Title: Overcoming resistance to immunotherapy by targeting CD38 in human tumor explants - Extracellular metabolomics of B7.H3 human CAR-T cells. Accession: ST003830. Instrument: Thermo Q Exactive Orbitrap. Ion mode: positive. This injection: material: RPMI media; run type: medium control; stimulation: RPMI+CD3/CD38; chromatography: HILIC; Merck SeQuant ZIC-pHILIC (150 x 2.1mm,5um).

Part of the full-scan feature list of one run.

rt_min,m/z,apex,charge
17.85,128.965,7.7e5,-
17.85,504.850,6.3e5,-
17.85,805.760,4.8e5,1
17.85,708.312,4.5e5,-
17.85,274.789,3.6e5,-
17.86,128.940,6.7e5,-
17.86,128.968,6.2e5,-
17.88,380.849,4.9e5,-
17.90,128.993,1.5e6,-
17.90,128.916,1.2e6,-
17.90,235.015,3.9e5,-
17.92,140.972,3.8e5,-
17.94,184.206,3.7e5,-
17.96,132.077,4.5e5,-
17.98,128.949,3.3e6,-
17.98,819.789,4.4e5,-
18.00,568.785,3.3e6,1
18.00,630.785,1.7e6,-
18.00,608.777,1.3e6,-
18.00,692.785,1.3e6,-
18.00,652.767,1.2e6,-
18.00,674.749,1.2e6,-
18.00,732.804,9.7e5,-
18.00,736.750,7.8e5,-
18.00,922.751,5.5e5,-
18.00,820.732,4.9e5,-
18.02,564.840,1.3e6,-
18.02,714.767,1.2e6,-
18.02,798.749,7.0e5,-
18.02,838.767,6.7e5,-
18.02,776.767,5.8e5,-
18.02,900.770,5.0e5,-
18.02,180.964,3.7e5,-
18.02,842.712,3.7e5,-
18.04,440.839,3.5e6,1
18.04,524.822,2.6e6,-
18.04,586.822,1.7e6,-
18.04,670.804,1.6e6,-
18.04,546.804,1.6e6,-
18.04,648.822,1.4e6,-
18.04,754.785,7.2e5,-
18.04,816.787,6.1e5,-
18.04,780.713,5.0e5,-
18.04,710.822,4.5e5,-
18.04,626.839,4.1e5,-
18.04,714.740,3.8e5,-
18.06,224.913,3.1e6,-
18.06,502.839,2.2e6,1
18.06,480.857,1.9e6,-
18.06,330.877,1.7e6,-
18.06,312.892,1.6e6,-
18.06,608.803,1.6e6,-
18.06,542.858,1.3e6,-
18.06,436.841,1.1e6,-
18.06,374.867,9.4e5,-
18.06,144.921,8.5e5,-
18.06,144.933,8.3e5,-
18.06,624.750,7.2e5,-
18.06,730.741,6.5e5,-
18.06,690.722,6.4e5,-
18.06,668.741,5.2e5,-
18.06,748.777,5.1e5,-
18.06,770.759,4.4e5,-
18.06,814.723,4.3e5,-
18.06,832.760,4.1e5,-
18.07,268.902,2.5e6,-
18.07,518.787,1.9e6,-
18.07,584.759,1.4e6,-
18.07,144.921,9.0e5,-
18.07,686.778,8.7e5,-
18.07,562.777,8.7e5,-
18.07,624.776,8.2e5,-
18.07,602.795,7.6e5,-
18.07,646.759,7.0e5,-
18.07,708.760,6.3e5,-
18.09,478.795,3.6e6,1
18.09,434.831,2.0e6,-
18.09,456.813,1.7e6,-
18.09,518.813,1.2e6,-
18.09,664.795,7.2e5,-
18.11,350.848,2.9e6,-
18.11,496.831,9.3e5,-
18.11,540.796,9.3e5,-
18.11,228.910,8.9e5,-
18.11,580.814,8.1e5,-
18.11,534.761,7.6e5,-
18.11,558.831,7.1e5,-
18.11,600.733,7.0e5,-
18.11,346.851,5.7e5,-
18.11,618.769,4.8e5,-
18.11,724.734,4.7e5,-
18.11,680.769,4.4e5,-
18.11,640.750,4.3e5,-
18.11,662.733,4.2e5,-
18.13,494.769,1.9e6,-
18.13,80.954,8.0e5,-
18.13,128.950,7.7e5,-
18.13,512.805,5.4e5,-
18.13,578.751,4.0e5,-
18.15,144.922,9.1e5,-
18.15,284.876,8.4e5,-
18.15,240.886,7.7e5,-
18.15,412.847,6.3e5,-
18.15,534.787,5.4e5,-
18.15,702.751,4.7e5,-
18.15,496.767,3.7e5,-
18.17,388.804,3.4e6,1
18.17,428.797,2.5e6,-
18.17,444.771,1.0e6,-
18.17,450.805,9.6e5,-
18.17,510.743,9.3e5,-
18.17,328.866,7.4e5,-
18.17,430.795,5.0e5,-
18.17,596.788,4.5e5,-
18.17,616.707,4.5e5,-
18.17,556.769,4.0e5,-
18.17,344.840,3.7e5,-
18.19,366.822,1.3e6,-
18.19,404.778,1.2e6,-
18.19,472.787,8.1e5,-
18.19,574.805,5.0e5,-
18.19,550.736,4.1e5,-
18.19,428.821,4.0e5,-
18.19,244.884,3.9e5,-
18.19,488.761,3.6e5,-
18.21,284.838,1.6e6,-
18.23,382.796,6.7e5,-
18.25,298.814,2.1e6,-
18.25,216.868,2.1e6,-
18.25,132.102,1.8e6,-
18.25,338.806,1.6e6,-
18.25,96.928,1.4e6,-
18.25,218.866,4.8e5,-
18.25,466.779,4.6e5,-
18.27,582.273,2.3e6,-
18.27,300.812,6.6e5,-
18.27,210.089,5.2e5,-
18.27,340.804,4.4e5,-
18.27,354.780,3.6e5,-
18.33,250.051,2.2e6,1
18.52,360.170,1.5e6,2
18.58,171.113,2.4e6,-
18.58,544.247,5.5e5,1
18.74,396.849,3.6e5,-
18.78,234.918,1.8e6,-
18.78,274.910,1.5e6,-
18.78,340.882,7.3e5,-
18.78,122.006,4.7e5,-
18.78,380.875,3.6e5,-
18.78,120.972,3.5e5,-
18.86,263.146,3.0e6,1
18.90,172.133,2.3e6,-
18.90,228.196,5.4e5,-
18.90,194.115,3.5e5,-
18.92,130.159,2.5e6,-
19.04,290.124,1.7e6,-
19.10,149.024,6.8e5,-
19.10,158.154,5.5e5,-
19.12,272.113,4.7e5,-
19.24,343.145,2.9e6,2
19.32,130.159,2.6e6,-
19.32,128.071,2.3e6,-
19.32,187.225,7.8e5,-
19.32,144.982,4.0e5,-
19.40,171.113,2.9e6,-
19.40,144.066,7.2e5,-
19.40,152.047,6.6e5,-
19.40,168.139,5.0e5,-
19.42,125.071,4.9e5,-
19.42,301.147,4.7e5,-
19.44,156.077,1.5e6,-
19.44,600.285,6.1e5,-
19.46,176.092,7.8e5,-
19.54,222.109,2.1e6,-
19.54,109.101,4.4e5,-
19.64,128.107,3.9e5,-
19.68,124.087,3.2e6,-
19.68,123.040,3.2e6,1
19.68,164.067,9.3e5,-
19.68,186.944,5.2e5,-
19.68,141.051,5.0e5,-
19.68,82.014,4.6e5,-
19.90,143.040,1.6e6,-
19.90,391.285,1.3e6,-
19.90,213.099,1.1e6,-
19.90,374.904,5.9e5,-
19.90,190.108,4.7e5,1
19.92,194.085,5.8e5,-
